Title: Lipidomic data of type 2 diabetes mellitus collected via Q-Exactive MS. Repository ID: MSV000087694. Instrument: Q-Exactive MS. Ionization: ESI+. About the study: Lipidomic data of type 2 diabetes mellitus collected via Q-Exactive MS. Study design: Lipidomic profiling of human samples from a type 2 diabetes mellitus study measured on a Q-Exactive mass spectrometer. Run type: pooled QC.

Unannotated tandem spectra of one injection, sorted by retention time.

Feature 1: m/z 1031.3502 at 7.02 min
92.0185 3
92.0245 5
217.0180 100
409.2225 2
411.0487 11
643.2914 37
644.2938 5
837.3135 6

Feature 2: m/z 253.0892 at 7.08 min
59.0612 100
92.0232 3
108.9270 33
116.9683 49
126.9372 4
132.9631 9
134.9784 3
168.9840 22
195.0362 47
211.0313 3

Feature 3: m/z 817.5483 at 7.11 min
116.9682 31
117.9719 3
163.1116 20
195.0361 40
196.0393 11
203.1429 5
219.1742 100
220.1775 5
576.2673 3
632.3315 5

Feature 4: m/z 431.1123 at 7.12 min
60.0817 66
81.0706 2
85.0654 3
92.0226 9
116.9683 100
134.9787 10
152.9891 4
195.0363 85
237.0829 83
375.7451 2

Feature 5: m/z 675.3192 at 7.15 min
75.0322 2
75.0361 5
92.0217 10
165.0313 11
184.0734 2
195.0361 2
353.1880 7
395.4874 2
444.2517 2
675.3179 100

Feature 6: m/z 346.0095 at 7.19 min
70.0658 17
92.0193 11
112.0999 100
172.0295 21
186.0453 14
214.0396 11
217.0268 28
258.0299 45
302.0194 90
346.0100 42

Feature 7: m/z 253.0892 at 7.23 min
59.0612 100
92.0201 3
108.9269 24
116.9683 43
126.9370 6
132.9631 8
168.9840 21
195.0363 46

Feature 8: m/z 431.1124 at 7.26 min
60.0816 3
92.0234 2
116.9683 100
134.9787 10
152.9892 2
195.0361 97
237.0828 75
238.0871 3
413.3422 3

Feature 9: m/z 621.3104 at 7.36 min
57.0707 20
92.0232 15
184.0734 36
223.0520 100
271.2046 19
279.1140 31
335.1774 21
453.1215 26
509.1868 39
621.3116 67

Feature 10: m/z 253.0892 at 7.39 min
59.0612 100
108.9269 32
116.9683 43
126.9372 5
132.9631 8
150.9557 3
168.9840 21
193.0027 3
195.0362 44
211.0310 3

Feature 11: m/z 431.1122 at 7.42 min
60.0815 7
85.0655 3
92.0236 2
116.9682 100
134.9786 8
195.0362 87
196.0392 2
237.0829 69
358.3067 3

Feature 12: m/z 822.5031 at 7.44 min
86.0971 5
92.0204 17
152.0068 5
184.0735 44
203.1442 9
219.1747 77
370.1709 6
386.1683 100
604.3328 25
822.5037 74

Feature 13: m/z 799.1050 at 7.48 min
86.0971 3
104.1075 2
184.0732 23
217.0179 100
411.0478 28

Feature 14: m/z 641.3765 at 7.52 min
116.9682 71
119.0858 12
195.0361 100

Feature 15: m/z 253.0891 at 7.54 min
59.0612 100
92.0233 3
108.9269 29
116.9682 45
126.9374 6
132.9629 8
150.9561 3
168.9841 19
193.0028 3
195.0362 42

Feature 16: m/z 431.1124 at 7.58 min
60.0816 8
85.0652 3
90.9771 2
92.0216 3
116.9682 100
134.9786 8
152.9892 3
195.0361 94
237.0828 78
238.0864 2

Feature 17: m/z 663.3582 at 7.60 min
57.0707 6
92.0212 21
195.0354 5
217.0176 100
383.1418 7
439.2015 7
469.3295 74
470.3318 8
495.2645 21
607.3753 5

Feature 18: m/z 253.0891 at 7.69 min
59.0612 100
108.9269 30
116.9683 44
126.9375 4
132.9631 9
150.9560 4
168.9840 20
195.0362 45

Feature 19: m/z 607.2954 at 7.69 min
89.0603 9
92.0214 9
165.0910 13
177.1117 2
184.0737 16
217.0180 100
218.0215 7
301.1432 3
413.2660 61
414.2687 3

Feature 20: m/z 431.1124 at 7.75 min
60.0817 2
90.9774 2
92.0205 8
116.9683 99
134.9787 9
152.9893 2
195.0362 100
237.0830 70

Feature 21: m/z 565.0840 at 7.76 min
89.0602 6
116.9683 57
118.9840 4
184.8563 4
195.0362 100
268.9492 6
310.9966 5
329.0076 9
371.0543 69
372.0575 4

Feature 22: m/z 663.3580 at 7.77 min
184.0733 5
217.0182 100
217.0385 5
327.0784 4
329.1702 4
439.2029 3
469.3283 59
470.3313 8
495.2668 12
628.6926 3

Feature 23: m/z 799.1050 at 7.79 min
92.0218 6
184.0732 15
217.0179 100
411.0466 23

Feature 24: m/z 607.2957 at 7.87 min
89.0603 11
165.0914 4
217.0178 100
218.0216 3
301.1401 5
316.2569 4
330.0696 3
354.4092 3
413.2666 60
414.2677 4

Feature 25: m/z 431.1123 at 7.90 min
60.0818 3
85.0655 4
90.9771 3
92.0211 4
116.9683 100
134.9787 11
152.9889 3
195.0361 85
196.0391 3
237.0828 58

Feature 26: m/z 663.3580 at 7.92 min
92.0219 10
184.0735 23
217.0180 100
327.0771 4
383.1411 6
439.2029 11
469.3290 69
470.3296 4
495.2650 17
551.3271 3

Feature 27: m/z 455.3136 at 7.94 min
92.0190 4
92.0240 6
203.1486 3
301.1403 6
302.1452 4
324.2108 3
413.2665 100
414.2693 58
418.3666 4
455.3082 52

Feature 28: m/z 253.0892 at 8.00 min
59.0612 100
92.0220 2
108.9269 32
116.9683 47
126.9372 5
132.9630 8
168.9842 18
195.0362 44

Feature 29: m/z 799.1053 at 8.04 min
184.0734 12
217.0180 100
411.0466 31

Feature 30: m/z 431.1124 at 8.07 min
60.0816 3
89.0605 2
116.9682 100
134.9788 11
195.0363 92
237.0828 79
291.9697 2

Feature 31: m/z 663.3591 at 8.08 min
217.0177 100
219.0712 3
327.0771 5
383.1434 4
431.7820 3
439.2044 6
469.3284 69
470.3331 5
495.2637 12
551.3298 5

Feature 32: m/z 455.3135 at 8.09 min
57.0707 3
71.0863 4
111.0444 3
137.8407 3
301.1412 14
353.7752 3
365.1823 3
413.2660 100
414.2688 59
455.3096 57

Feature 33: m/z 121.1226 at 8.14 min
53.0030 96
59.0499 79
60.0452 100
60.0532 79
61.0292 27
65.0395 23
92.0211 22
93.0453 75

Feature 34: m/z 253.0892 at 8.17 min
59.0612 100
92.0217 3
108.9269 28
116.9683 45
126.9371 5
132.9630 10
150.9556 3
168.9839 21
193.0031 3
195.0362 46

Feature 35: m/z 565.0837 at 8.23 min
89.0604 7
116.9683 61
133.0650 5
195.0362 100
203.1432 4
268.9496 7
310.9964 7
329.0077 10
371.0544 69
372.0567 4

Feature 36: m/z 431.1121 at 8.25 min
60.0817 2
92.0195 2
92.0242 2
116.9683 100
134.9787 10
152.9890 2
195.0362 91
237.0830 81

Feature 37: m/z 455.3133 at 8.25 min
57.0709 5
129.0552 5
137.0388 4
301.1398 8
302.1412 4
401.4184 4
413.2663 100
414.2698 52
448.8600 3
455.3099 85

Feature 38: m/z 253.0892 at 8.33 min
59.0612 100
108.9269 25
116.9682 43
126.9373 4
132.9628 7
150.9555 3
168.9840 21
195.0362 44
211.0311 2

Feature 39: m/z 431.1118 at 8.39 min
60.0817 3
85.0655 4
92.0233 4
93.9346 2
116.9683 97
134.9785 8
152.9893 3
195.0362 100
237.0830 79

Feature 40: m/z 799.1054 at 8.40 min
86.0969 7
92.0212 7
125.0001 2
184.0733 29
217.0179 100
411.0469 29

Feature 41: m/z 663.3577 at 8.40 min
216.9970 4
217.0180 100
267.9179 2
327.0771 2
383.1405 3
439.2007 3
469.3282 55
470.3331 4
495.2672 8
607.3895 4

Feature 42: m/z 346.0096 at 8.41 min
70.0660 23
112.0998 100
172.0283 26
186.0453 8
212.0239 16
217.0254 26
243.0067 14
258.0295 40
302.0195 88
346.0091 44

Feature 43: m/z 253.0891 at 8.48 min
59.0612 100
108.9269 28
116.9682 41
126.9373 4
132.9629 9
150.9556 3
168.9841 22
193.0028 4
195.0362 43
211.0310 2

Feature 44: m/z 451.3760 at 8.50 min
57.0708 1
59.0612 2
60.0816 56
61.0848 3
71.0861 2
89.0600 1
92.0230 3
149.0234 13
150.0267 1
451.3755 100

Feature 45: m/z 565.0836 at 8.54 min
89.0603 6
116.9682 57
118.9839 4
133.0854 4
159.0151 4
195.0361 100
268.9493 7
310.9966 5
329.0072 7
371.0542 61

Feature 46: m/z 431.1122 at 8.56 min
71.0862 2
85.0653 4
92.0200 7
116.9682 100
134.9784 9
152.9889 3
195.0361 96
237.0829 76
381.7670 2

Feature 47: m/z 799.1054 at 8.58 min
184.0733 20
217.0179 100
411.0466 23

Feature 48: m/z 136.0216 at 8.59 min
88.9372 1
92.0199 2
92.0252 1
94.0656 5
116.9682 2
121.0888 1
136.0216 100

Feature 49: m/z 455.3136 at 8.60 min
71.0862 5
92.0202 14
92.0257 3
189.0158 4
199.0698 3
301.1405 7
313.0255 3
413.2658 100
414.2710 54
455.3111 78

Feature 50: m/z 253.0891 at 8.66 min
59.0612 100
92.0197 3
108.9268 28
116.9682 42
126.9371 5
132.9630 8
150.9559 3
168.9839 18
193.0026 3
195.0361 41

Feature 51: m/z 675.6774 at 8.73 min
60.0816 4
86.0970 16
87.1003 3
125.0000 11
184.0733 100
185.0769 21
186.0776 5
338.3409 10

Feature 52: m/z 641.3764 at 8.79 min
116.9682 68
134.9787 3
152.9890 2
195.0361 100
196.0391 3
361.2324 11

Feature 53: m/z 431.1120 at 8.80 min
69.0705 3
85.0652 5
90.9773 5
116.9682 100
117.9712 3
134.9785 12
158.9634 3
195.0362 99
237.0827 74
339.1917 3

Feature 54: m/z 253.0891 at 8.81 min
59.0612 100
108.9269 17
116.9682 36
126.9370 3
132.9630 6
168.9838 10
193.0033 2
195.0361 44
196.0404 2

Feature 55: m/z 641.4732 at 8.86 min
116.9682 69
134.9782 3
152.9887 2
195.0361 100
196.0393 4
325.2114 3
359.2172 3
361.2321 78
362.2357 5
641.4734 52

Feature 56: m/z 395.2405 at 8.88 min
71.0861 4
89.0607 4
98.9404 8
149.0240 6
151.0296 7
152.0307 4
158.9973 5
201.0440 27
219.0546 17
395.2412 100

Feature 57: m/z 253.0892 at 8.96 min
59.0612 100
92.0238 2
108.9270 24
116.9683 46
126.9374 7
132.9630 10
134.9787 3
150.9559 3
168.9841 19
195.0363 49

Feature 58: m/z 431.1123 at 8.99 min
60.0816 3
85.0657 3
90.9771 3
92.0211 9
116.9683 100
134.9786 11
195.0362 96
237.0830 74

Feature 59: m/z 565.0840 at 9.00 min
89.0603 6
104.1076 5
116.9683 58
118.9840 4
133.0649 4
195.0363 100
268.9499 6
310.9973 6
329.0074 9
371.0545 61

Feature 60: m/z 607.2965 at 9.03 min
89.0603 16
92.0204 14
92.0257 3
133.0856 5
217.0181 100
413.2671 52

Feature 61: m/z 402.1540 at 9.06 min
70.0533 13
83.0610 13
92.0214 9
173.0207 6
200.0692 10
241.0946 13
359.1318 10
374.1472 100
375.1514 14
402.1546 24

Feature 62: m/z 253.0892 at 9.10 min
59.0613 100
92.0237 2
108.9270 32
116.9683 46
126.9374 6
132.9631 10
150.9559 3
168.9840 22
193.0022 2
195.0362 43

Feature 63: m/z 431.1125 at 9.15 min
60.0816 3
85.0655 2
92.0205 3
116.9683 100
117.9721 2
134.9787 4
152.9889 3
195.0362 84
237.0831 62

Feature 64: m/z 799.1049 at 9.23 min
86.0972 5
92.0221 6
124.9998 2
184.0733 29
217.0179 100
411.0472 27

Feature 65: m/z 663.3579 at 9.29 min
92.0230 7
184.0732 5
217.0178 100
217.0383 4
327.0777 4
439.2045 5
469.3287 53
470.3314 5
495.2646 14
607.3945 3

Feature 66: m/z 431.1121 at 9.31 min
60.0815 3
85.0656 2
92.0191 4
95.0860 6
116.9682 100
134.9787 7
195.0362 83
237.0826 66

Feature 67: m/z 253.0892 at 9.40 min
59.0612 100
108.9270 29
116.9683 47
126.9374 6
132.9629 8
150.9556 3
168.9840 24
193.0026 3
195.0362 44
211.0311 4

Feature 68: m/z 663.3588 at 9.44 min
86.0970 12
92.0199 9
124.9999 8
184.0736 76
185.0763 18
217.0182 100
439.2021 5
469.3288 64
470.3338 10
495.2679 9

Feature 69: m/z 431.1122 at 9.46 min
90.9773 3
92.0194 8
92.0251 4
95.0863 7
116.9682 100
134.9790 9
152.9886 3
195.0362 89
237.0605 4
237.0829 80

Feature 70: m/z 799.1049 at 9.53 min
86.0970 2
92.0230 4
184.0732 20
217.0179 100
411.0468 28

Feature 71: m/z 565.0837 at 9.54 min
89.0603 8
116.9683 61
118.9838 5
184.8558 3
195.0361 100
268.9500 7
310.9967 6
329.0076 10
371.0543 62
372.0601 3

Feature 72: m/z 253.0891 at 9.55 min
59.0612 100
108.9269 30
116.9682 48
126.9368 5
132.9630 10
150.9554 3
168.9840 20
193.0033 2
195.0361 42
211.0312 4

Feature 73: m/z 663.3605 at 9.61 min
86.0970 16
92.0216 3
125.0000 10
184.0734 100
185.0771 16
217.0179 74
469.3290 41
470.3328 5
495.2646 7
607.3908 3

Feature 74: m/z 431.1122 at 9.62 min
60.0816 4
92.0182 3
92.0241 5
95.0856 4
116.9683 100
134.9787 12
195.0362 95
237.0605 4
237.0829 81
413.3398 3

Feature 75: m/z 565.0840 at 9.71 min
89.0603 8
116.9683 53
118.9839 4
133.0861 4
159.0152 4
195.0362 100
268.9501 7
310.9976 7
329.0072 10
371.0543 68

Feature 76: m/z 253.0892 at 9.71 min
59.0612 100
92.0210 4
108.9269 36
116.9682 46
126.9374 5
132.9630 12
150.9556 4
168.9839 24
193.0031 3
195.0362 46

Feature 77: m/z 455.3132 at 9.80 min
57.0709 4
85.1016 3
92.0199 13
101.1164 4
147.0658 4
189.0169 4
301.1411 14
413.2657 100
414.2690 53
455.3120 66

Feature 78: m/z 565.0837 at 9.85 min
89.0601 8
116.9682 58
133.0860 4
184.8557 4
195.0361 100
268.9502 7
310.9959 6
329.0070 9
371.0544 58
372.0565 4

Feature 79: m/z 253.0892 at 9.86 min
59.0612 100
108.9268 35
116.9682 54
126.9370 6
132.9631 9
168.9838 22
193.0024 3
195.0361 42
211.0312 3

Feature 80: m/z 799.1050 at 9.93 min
86.0971 5
92.0187 2
125.0003 4
184.0733 23
217.0180 100
411.0471 26

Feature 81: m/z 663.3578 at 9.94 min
217.0179 100
327.0766 2
439.2022 4
469.3283 61
470.3300 4
495.2658 10

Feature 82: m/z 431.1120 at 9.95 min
60.0817 2
85.0656 2
90.9770 3
116.9682 100
134.9788 8
152.9891 4
195.0361 91
237.0829 89
238.0876 2

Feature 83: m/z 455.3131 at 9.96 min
57.0708 5
71.0860 3
149.1964 3
202.9970 3
301.1417 14
302.1422 3
351.7049 3
413.2657 100
414.2692 59
455.3110 52

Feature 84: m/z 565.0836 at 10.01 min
89.0604 6
116.9682 62
118.9838 5
159.0149 4
195.0361 100
268.9496 8
310.9968 5
329.0071 10
371.0542 73
372.0574 5

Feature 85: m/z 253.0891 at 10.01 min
59.0612 100
92.0205 3
108.9268 28
116.9682 46
126.9373 5
132.9629 9
150.9556 3
168.9838 22
193.0024 3
195.0362 46

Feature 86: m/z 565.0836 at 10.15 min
89.0602 6
116.9682 66
118.9840 4
133.0859 3
184.8560 4
195.0362 100
268.9498 7
310.9971 5
329.0070 8
371.0542 69

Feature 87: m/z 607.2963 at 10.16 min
87.0445 3
89.0604 4
92.0180 6
92.0243 11
151.8137 2
217.0181 100
218.0221 5
301.1409 4
413.2658 58
414.2677 4

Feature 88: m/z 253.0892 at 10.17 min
59.0612 100
92.0191 2
108.9269 32
116.9683 44
126.9375 6
132.9629 10
150.9554 3
168.9839 19
193.0026 3
195.0362 42

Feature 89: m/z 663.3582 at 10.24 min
92.0216 11
216.9970 3
217.0180 100
327.0771 2
439.2040 3
469.3292 66
470.3322 8
495.2670 5
607.3896 3

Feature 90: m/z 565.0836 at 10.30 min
89.0603 6
116.9682 64
118.9839 4
159.0148 3
184.8559 3
195.0361 100
268.9496 7
310.9962 6
329.0071 9
371.0542 63

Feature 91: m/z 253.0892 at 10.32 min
59.0612 100
92.0206 3
108.9269 33
116.9682 47
126.9373 7
132.9629 9
150.9558 3
168.9840 22
193.0027 3
195.0362 47

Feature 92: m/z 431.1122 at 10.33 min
60.0815 2
85.0653 3
90.9773 2
116.9683 100
134.9786 7
152.9893 6
195.0361 99
237.0830 78

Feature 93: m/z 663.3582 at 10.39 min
92.0206 8
184.0730 11
217.0180 100
327.0752 3
469.2651 4
469.3277 60
470.3335 8
495.2621 12
551.3314 3
607.3840 4

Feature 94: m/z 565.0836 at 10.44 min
89.0601 6
116.9682 52
118.9839 3
195.0361 100
196.0397 3
268.9500 7
310.9959 6
329.0069 9
371.0541 65
372.0567 3

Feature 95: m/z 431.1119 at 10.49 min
60.0817 2
92.0220 8
116.9682 97
134.9788 8
152.9885 2
165.0911 19
166.0946 11
195.0361 100
196.0393 3
237.0827 76

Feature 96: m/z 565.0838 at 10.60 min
89.0602 5
116.9682 56
118.9840 4
184.8561 4
195.0361 100
268.9496 7
310.9970 6
329.0069 9
353.0435 3
371.0542 69

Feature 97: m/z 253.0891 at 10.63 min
59.0612 100
108.9269 24
116.9682 41
126.9371 4
132.9629 7
150.9557 3
168.9840 19
193.0031 3
195.0361 46
211.0315 2

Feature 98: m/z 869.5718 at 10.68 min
86.0970 13
92.0227 2
125.0000 6
184.0733 100
185.0770 2
675.5439 14
676.5421 2

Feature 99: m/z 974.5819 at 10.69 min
86.0970 18
124.9997 9
184.0733 100
780.5522 32
781.5475 5

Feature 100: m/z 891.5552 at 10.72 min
71.0737 2
86.0970 29
92.0223 9
146.9816 28
184.0738 3
514.4590 77
515.4610 11
638.4495 33
697.5244 100
698.5287 15

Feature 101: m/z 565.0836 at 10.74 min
89.0602 5
116.9682 63
118.9837 4
184.8557 4
195.0361 100
268.9497 7
310.9961 5
329.0073 9
371.0542 70
372.0576 3

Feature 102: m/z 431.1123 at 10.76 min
92.0207 5
116.9683 100
134.9790 10
151.0754 2
167.0702 11
195.0361 74
237.0829 87

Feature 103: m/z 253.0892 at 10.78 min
59.0612 100
108.9269 29
116.9682 43
126.9370 6
132.9630 8
134.9788 2
150.9556 3
168.9840 18
193.0031 3
195.0361 43

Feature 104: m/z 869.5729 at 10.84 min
86.0972 13
92.0195 3
124.9997 7
184.0734 100
675.5444 15

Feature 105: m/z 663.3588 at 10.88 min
184.0735 11
217.0181 100
327.0778 5
383.1404 5
439.2023 4
469.3291 58
470.3321 3
495.2648 9
508.1342 3
556.0964 3

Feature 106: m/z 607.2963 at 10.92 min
89.0602 15
125.0435 3
217.0180 100
218.0208 5
263.2872 4
301.1406 4
413.2663 60
414.2694 5
583.8879 3
591.3563 4

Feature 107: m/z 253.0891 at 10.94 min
59.0612 100
108.9269 29
116.9683 50
126.9373 5
132.9631 8
168.9841 19
193.0027 2
195.0361 44

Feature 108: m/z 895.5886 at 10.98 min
86.0970 14
125.0000 7
184.0733 100
701.5588 14
702.5629 2

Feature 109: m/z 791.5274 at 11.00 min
86.0970 40
92.0238 15
146.9816 34
184.0729 25
500.4789 10
540.4756 100
541.4806 5
664.4650 27
723.5406 94
724.5380 15

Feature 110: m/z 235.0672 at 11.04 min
108.9267 11
116.9682 100
128.9679 8
130.9837 7
132.9631 13
156.9992 47
175.0096 3
193.0204 49
195.0361 52
235.0674 9

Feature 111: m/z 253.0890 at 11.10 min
59.0612 100
108.9269 45
116.9682 53
126.9372 5
132.9631 16
150.9561 5
168.9840 30
193.0031 6
195.0362 46
211.0310 5

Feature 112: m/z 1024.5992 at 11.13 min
86.0970 18
92.0188 3
125.0001 9
184.0733 100
830.5689 30
831.5656 6

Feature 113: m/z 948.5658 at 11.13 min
86.0971 18
124.9998 9
184.0733 100
754.5369 28
755.5375 6

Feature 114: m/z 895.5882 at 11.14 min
86.0970 14
124.9999 8
184.0732 100
701.5584 15
702.5610 3

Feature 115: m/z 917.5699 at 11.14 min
71.0736 4
86.0970 26
146.9817 23
500.4804 4
540.4753 71
541.4775 10
664.4678 24
665.4713 4
723.5406 100
724.5458 14

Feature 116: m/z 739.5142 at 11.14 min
71.0737 4
86.0970 65
92.0227 17
160.0145 3
162.9556 60
184.0733 34
556.4548 4
680.4412 51
681.4460 5
739.5148 100

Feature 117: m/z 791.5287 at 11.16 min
86.0970 55
92.0204 5
125.0001 6
146.9818 39
184.0733 76
540.4747 95
541.4812 13
664.4676 29
723.5403 100
724.5352 14

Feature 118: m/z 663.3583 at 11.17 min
217.0179 100
223.2213 4
327.0790 4
383.1376 4
439.2007 4
466.5695 4
469.3287 69
495.2649 5
551.3331 3
607.3900 6
